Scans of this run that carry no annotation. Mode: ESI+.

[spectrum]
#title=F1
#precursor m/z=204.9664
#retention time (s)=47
mz|intensity
188.0687|100
121.0114|17
176.9708|16
177.0098|14
170.0577|13
204.9664|12
189.0720|9

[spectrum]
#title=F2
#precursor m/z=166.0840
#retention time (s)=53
mz|intensity
166.0857|100
120.0802|76
162.0103|5
149.0638|5
121.0815|4
91.0534|3
138.9940|2
132.0556|2
125.9549|2

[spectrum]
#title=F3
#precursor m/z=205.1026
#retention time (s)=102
mz|intensity
188.0707|100
189.0763|20
144.0800|19
132.0809|10
146.0648|9
147.0556|9
121.0330|2

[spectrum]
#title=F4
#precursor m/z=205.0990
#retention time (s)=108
mz|intensity
188.0699|100
189.0736|13
146.0577|11
118.0669|4
170.0597|4
142.0736|4
153.0104|3
147.0610|2

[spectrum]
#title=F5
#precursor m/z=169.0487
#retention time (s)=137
mz|intensity
169.0515|100
109.0270|12
140.1232|11
151.0548|11
141.0539|8
105.8995|3

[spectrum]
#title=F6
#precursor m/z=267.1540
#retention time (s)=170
mz|intensity
178.0598|100
179.1771|89
229.0669|84
232.1025|65
248.1011|61
250.1209|57
175.0796|52
249.1307|52
237.1115|38
188.0770|37
249.2840|33
159.0772|30

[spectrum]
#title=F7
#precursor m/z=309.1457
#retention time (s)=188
mz|intensity
309.1455|100
139.0523|7
273.1204|6
170.0891|5
294.1966|4
290.1489|4
295.2144|3
117.0920|3
226.0239|3
233.1729|3
291.1330|2
223.1340|2
268.0728|2

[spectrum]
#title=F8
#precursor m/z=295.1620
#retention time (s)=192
mz|intensity
295.1639|100
161.0086|10
121.0376|9
293.1205|8
95.0801|7
139.0482|7
272.9948|7
171.1410|6
249.1657|6
261.1457|4
252.1216|3
177.0802|2

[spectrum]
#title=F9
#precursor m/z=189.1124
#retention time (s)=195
mz|intensity
189.1139|100
171.1069|27
107.0886|22
174.0910|17
98.1020|16
165.1120|16
165.9790|5
97.1121|4

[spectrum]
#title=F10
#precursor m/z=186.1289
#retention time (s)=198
mz|intensity
163.1147|100
181.1243|43
107.0508|18
79.0184|17
128.0927|16
181.9368|15
181.9640|14
164.1084|12

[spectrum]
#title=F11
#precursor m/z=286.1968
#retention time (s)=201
mz|intensity
188.0113|100
191.0745|97
243.1589|77
259.1199|77
159.1402|75
162.9564|72
181.0677|65
225.0921|65
227.1237|65
143.0739|59
275.0871|56
199.1690|55
271.1399|16

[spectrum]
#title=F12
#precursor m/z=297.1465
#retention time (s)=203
mz|intensity
279.1404|100
297.1450|65
237.0872|65
133.0633|42
261.1240|27
211.0740|22
257.0787|20
123.0778|20
183.0830|17
226.1071|17
223.0766|17
169.0837|16
187.1455|15
179.0815|15
231.0818|15
224.0861|14
236.1169|14
193.0992|13
238.0927|13
265.2491|13
117.0893|12
182.0580|12
209.0955|11
251.1116|11
210.0604|11
134.0678|11
251.1367|11
236.8791|10

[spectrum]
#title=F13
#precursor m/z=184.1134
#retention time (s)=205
mz|intensity
184.1141|100
156.1364|35
161.0989|26
138.0981|20
145.1031|16
94.0657|15
159.9691|13
162.0967|12
177.9797|12
119.0501|11
144.0003|10
144.0922|10
160.8581|5

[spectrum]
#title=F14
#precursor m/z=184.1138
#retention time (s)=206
mz|intensity
184.1141|100
161.1009|43
179.1042|20
159.9718|18
131.9744|10
79.0229|10
98.9697|8
162.1048|8
156.1407|7
137.1293|5
163.1080|3

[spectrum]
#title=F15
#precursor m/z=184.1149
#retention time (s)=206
mz|intensity
184.1162|100
161.0993|72
179.1083|38
163.1139|21
111.0468|10
116.9624|10
144.0977|10
150.9526|9
162.0979|9
141.9650|8
159.9707|8
156.1304|7
181.1004|7
167.1740|7
177.9770|6
160.9726|6
157.1404|5

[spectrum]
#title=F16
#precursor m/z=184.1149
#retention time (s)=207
mz|intensity
184.1151|100
161.0975|43
141.9594|21
177.9798|15
160.9700|14
170.0558|13
145.1059|11
113.9605|11
159.9702|11
163.1144|11
179.0158|11
179.1133|11
138.1300|9
77.0046|8

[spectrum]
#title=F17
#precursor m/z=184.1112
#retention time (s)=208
mz|intensity
184.1143|100
161.1002|85
143.0893|31
162.1087|22
111.0937|20
95.0163|19
180.0164|16
138.0758|16
156.1443|15
97.9662|15
93.0403|13
165.0903|13
82.0257|12
179.1134|12
113.9617|12
167.1064|12
167.1452|12
181.1306|11
177.9807|10
160.9717|9
162.0050|9
159.9637|4

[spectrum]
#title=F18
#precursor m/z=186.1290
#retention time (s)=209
mz|intensity
163.1140|100
186.1305|73
181.1266|14
164.1261|13
84.9544|13
164.1141|12
162.1035|12
162.8759|11
177.0158|11
167.1048|9
99.0658|9
161.0937|9
145.0985|5

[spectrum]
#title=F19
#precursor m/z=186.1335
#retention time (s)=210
mz|intensity
186.1297|100
163.1127|77
181.9489|57
181.1221|30
145.0886|22
116.9870|18
127.0907|18
125.0368|17
164.1259|15
145.1078|13
84.9627|13
114.9707|12

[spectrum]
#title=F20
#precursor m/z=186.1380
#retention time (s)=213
mz|intensity
163.1167|100
181.1218|59
164.1131|36
107.0509|27
181.0312|18
160.1052|16
182.1285|16
127.0936|14
172.0877|14
99.0616|12
125.0299|10
169.0813|10
163.9389|9
181.9451|6

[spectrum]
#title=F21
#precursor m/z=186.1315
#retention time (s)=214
mz|intensity
163.1130|100
186.1304|87
181.1261|32
181.9539|21
145.1026|12
127.0958|9
95.0153|8
182.9582|8
164.1062|5

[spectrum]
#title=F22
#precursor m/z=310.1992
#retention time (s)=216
mz|intensity
251.1250|100
283.0705|73
279.1797|72
103.0394|68
85.0257|54
255.0866|49
250.1067|47
271.1470|47
268.9629|44
193.1578|41
277.1784|36
295.1863|32
274.0195|31

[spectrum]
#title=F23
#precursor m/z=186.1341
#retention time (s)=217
mz|intensity
163.1141|100
186.1318|84
181.1255|68
164.1205|18
145.1024|12
107.0522|10
146.1052|8
117.9781|7
183.1368|6
181.9480|6
181.9706|3
79.0196|3

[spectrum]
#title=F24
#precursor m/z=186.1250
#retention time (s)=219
mz|intensity
163.1160|100
181.1266|35
164.1190|22
163.9507|11
179.9794|10
103.0572|9
180.0174|9
159.0062|8
130.0457|8
145.1048|6
169.0319|5
174.2273|4
163.8323|2

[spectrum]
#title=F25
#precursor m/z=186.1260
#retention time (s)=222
mz|intensity
163.1160|100
186.1297|49
181.1245|30
145.1051|9
93.0355|8
103.0630|8
164.1183|8
99.0584|7
182.1283|7
79.0204|6
83.0842|6
127.0918|5
162.9491|4
144.0005|4

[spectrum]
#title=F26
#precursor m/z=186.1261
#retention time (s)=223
mz|intensity
163.1152|100
186.1278|69
181.1227|36
145.1035|28
164.1112|17
146.1079|13
161.9753|13
177.0158|12
181.0105|12
151.1063|12
127.0933|10
163.9420|9
169.0566|9
146.9601|8
107.0474|6
162.9417|6
165.1024|4

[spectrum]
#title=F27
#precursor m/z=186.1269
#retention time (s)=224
mz|intensity
163.1134|100
186.1295|66
181.1237|40
145.1025|35
164.1164|30
127.0972|17
111.0786|9
128.0930|8
167.1063|6
75.0282|4
85.1008|3

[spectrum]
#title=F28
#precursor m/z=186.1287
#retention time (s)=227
mz|intensity
186.1295|100
163.1151|85
145.1033|37
181.1269|28
127.0906|23
164.1154|22
107.0539|16
123.0799|13
165.1004|9

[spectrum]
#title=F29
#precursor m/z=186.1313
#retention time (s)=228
mz|intensity
163.1148|100
186.1297|78
181.1227|60
182.1273|18
145.1087|11
121.0704|11
164.1109|10
97.1038|8
168.1016|6
127.0946|6
159.0109|5
165.1468|3

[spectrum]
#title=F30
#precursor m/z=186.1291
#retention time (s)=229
mz|intensity
186.1295|100
163.1143|63
145.1048|51
181.1241|48
127.0951|13
161.0692|10
179.9752|9
181.9470|8
130.0706|6
180.0341|5
164.1121|4
166.1622|2

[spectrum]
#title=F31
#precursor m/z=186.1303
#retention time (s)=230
mz|intensity
163.1135|100
186.1313|94
181.1249|57
113.8517|37
145.1081|18
164.1125|14
95.0150|12
169.0926|12
128.0980|11
117.9776|11
115.0919|10
96.9954|9
123.0801|9
109.0639|8
127.0929|8
181.9550|6
139.9989|6
162.9729|5

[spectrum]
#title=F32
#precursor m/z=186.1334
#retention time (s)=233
mz|intensity
163.1142|100
186.1307|58
181.1256|36
145.1017|16
127.0932|14
164.1143|11
165.1124|9
121.0666|7
123.1156|7
146.1090|6
99.0634|6
168.9863|5
107.0498|4

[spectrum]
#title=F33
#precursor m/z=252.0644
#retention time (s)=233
mz|intensity
252.0680|100
99.0439|20
235.0023|15
177.0888|13
230.0070|10
235.1148|10
226.1796|10
198.9087|9
101.0600|9
226.1251|9

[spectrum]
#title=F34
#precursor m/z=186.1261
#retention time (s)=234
mz|intensity
163.1141|100
181.1227|43
164.1191|15
127.0945|9
97.0090|7
145.1067|6
107.0517|6
166.1261|6
134.0085|5
182.1293|5
142.1201|5
167.0528|5
174.0664|4
79.0212|3
146.1145|2

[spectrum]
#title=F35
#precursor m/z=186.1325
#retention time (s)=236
mz|intensity
163.1143|100
186.1302|79
181.1279|35
127.0959|26
145.1055|22
164.1132|10
157.0068|7
89.0416|7
181.9544|5
115.0580|5
128.9585|4
127.0193|4
165.0154|4

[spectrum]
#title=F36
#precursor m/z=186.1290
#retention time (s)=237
mz|intensity
163.1155|100
186.1306|65
181.1259|39
93.0344|12
164.1152|12
127.0973|7
120.9374|6
145.1031|6
177.0156|6
125.0666|6
182.1267|5
162.0140|5
170.0531|5
180.0183|4
95.0121|4

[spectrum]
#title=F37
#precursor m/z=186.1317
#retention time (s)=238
mz|intensity
163.1146|100
186.1310|72
145.1069|38
181.1264|31
127.0930|13
107.0536|10
98.0518|9
146.1025|9
93.0333|9
182.1204|9
121.0622|8
169.1252|6
165.1234|6
143.0850|5

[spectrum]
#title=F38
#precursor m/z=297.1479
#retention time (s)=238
mz|intensity
223.0762|100
239.2326|69
261.2663|54
126.0530|47
181.1059|46
199.0723|44
237.0954|44
255.0550|41
279.1956|39
191.0813|33
279.1156|33
212.0783|32
117.0704|31
295.1929|31
209.1147|30
251.1371|29
136.0724|27
194.0725|27
219.0851|27
291.0056|25
220.0838|25
258.2419|25
250.9449|23
218.0744|23
191.1060|22
279.1469|22
295.2205|20
278.1715|20

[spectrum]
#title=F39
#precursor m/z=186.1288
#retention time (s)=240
mz|intensity
163.1157|100
186.1300|80
181.1240|38
164.1173|21
127.0923|11
121.0671|9
181.9528|7
170.0613|5
101.9830|5
118.0714|5
145.1065|5
167.1118|4
98.9923|3
133.0676|2

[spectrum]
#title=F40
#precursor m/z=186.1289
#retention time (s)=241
mz|intensity
163.1140|100
186.1297|74
181.1275|33
164.1146|14
181.9556|10
127.0923|9
99.0642|8
145.1037|7
95.0134|6
96.0175|6
140.9935|6
168.1198|5
163.9395|3
163.1407|2

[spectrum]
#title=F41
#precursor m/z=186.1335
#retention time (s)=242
mz|intensity
163.1138|100
186.1303|48
181.1241|22
145.1039|14
164.1178|6
127.0919|4
127.1035|4
177.0197|3
170.0610|3
163.0800|3
99.0592|3
161.9665|3
173.8403|2

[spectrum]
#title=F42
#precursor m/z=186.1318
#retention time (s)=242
mz|intensity
163.1149|100
186.1321|72
181.1247|64
127.0929|12
164.1141|11
107.0485|9
182.1214|7
99.0645|5
86.0975|5
170.0541|5
95.0119|5
145.0982|4
121.0701|4
93.0354|3
112.0425|3
181.9429|3

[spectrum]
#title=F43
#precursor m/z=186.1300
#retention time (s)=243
mz|intensity
163.1137|100
186.1295|97
145.0999|24
181.1237|22
164.1166|13
146.1019|10
182.1316|8
99.0654|6
127.0969|5
75.0262|5
107.0471|5
114.9703|4
151.9825|4
161.1154|3

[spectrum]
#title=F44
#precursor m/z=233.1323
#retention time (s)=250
mz|intensity
233.1348|100
204.0951|23
205.1058|20
153.0364|17
206.0991|14
105.0734|14
189.0740|13
205.9950|12
117.0690|10
206.1249|7
192.1005|5

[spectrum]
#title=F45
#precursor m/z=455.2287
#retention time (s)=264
mz|intensity
455.2300|100
430.8038|24
288.0369|22
176.9778|21
308.0973|18
100.0807|17
229.0833|16
211.0979|15
232.1221|15
301.1085|12
445.2960|12
368.1349|10
211.0713|6
420.2946|5

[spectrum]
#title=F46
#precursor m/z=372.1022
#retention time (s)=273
mz|intensity
184.0404|100
91.0540|25
185.0513|15
279.0977|11
111.0846|10
169.0787|8
155.0049|8
355.2137|7
330.0806|6
173.1167|6
193.9835|6
284.1386|4
370.2864|4
262.0633|3

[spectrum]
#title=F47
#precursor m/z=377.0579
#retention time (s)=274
mz|intensity
377.0612|100
206.0238|10
330.1900|7
216.1292|6
331.2109|5
223.1440|5
191.0760|5
194.0212|4
305.1371|4
123.0767|4
278.2161|4
361.3349|4
246.1114|4
317.0384|3
255.0660|3
337.9044|3
277.1316|3

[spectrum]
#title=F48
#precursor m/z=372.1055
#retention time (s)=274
mz|intensity
184.0448|100
155.0173|30
185.0391|22
119.0687|19
156.0170|17
190.0755|14
351.0086|14
331.1667|13
357.2393|12
99.0420|12
217.1198|12
219.1779|12
91.0558|11
151.9615|11
183.8996|11
357.2075|10
323.0985|9
343.0492|9

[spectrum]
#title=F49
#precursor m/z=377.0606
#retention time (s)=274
mz|intensity
377.0606|100
343.2234|14
315.0837|9
355.0046|9
335.1680|9
192.0716|8
285.1263|8
132.0573|8
343.1779|7
275.1269|7
194.0308|7
337.1749|6
186.0432|6
338.0706|5
351.0910|5

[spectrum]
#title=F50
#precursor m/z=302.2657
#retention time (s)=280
mz|intensity
266.2491|100
267.2509|23
284.2581|22
183.1814|21
236.2397|17
276.0844|15
245.1002|12
93.0663|10
212.0500|10
278.9030|7
123.0137|4

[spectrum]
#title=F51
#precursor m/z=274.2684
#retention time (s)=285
mz|intensity
256.2639|100
238.1318|55
257.2669|34
229.9955|34
214.1476|25
272.7674|17

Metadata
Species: Homo sapiens
MS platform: maXis
Preparation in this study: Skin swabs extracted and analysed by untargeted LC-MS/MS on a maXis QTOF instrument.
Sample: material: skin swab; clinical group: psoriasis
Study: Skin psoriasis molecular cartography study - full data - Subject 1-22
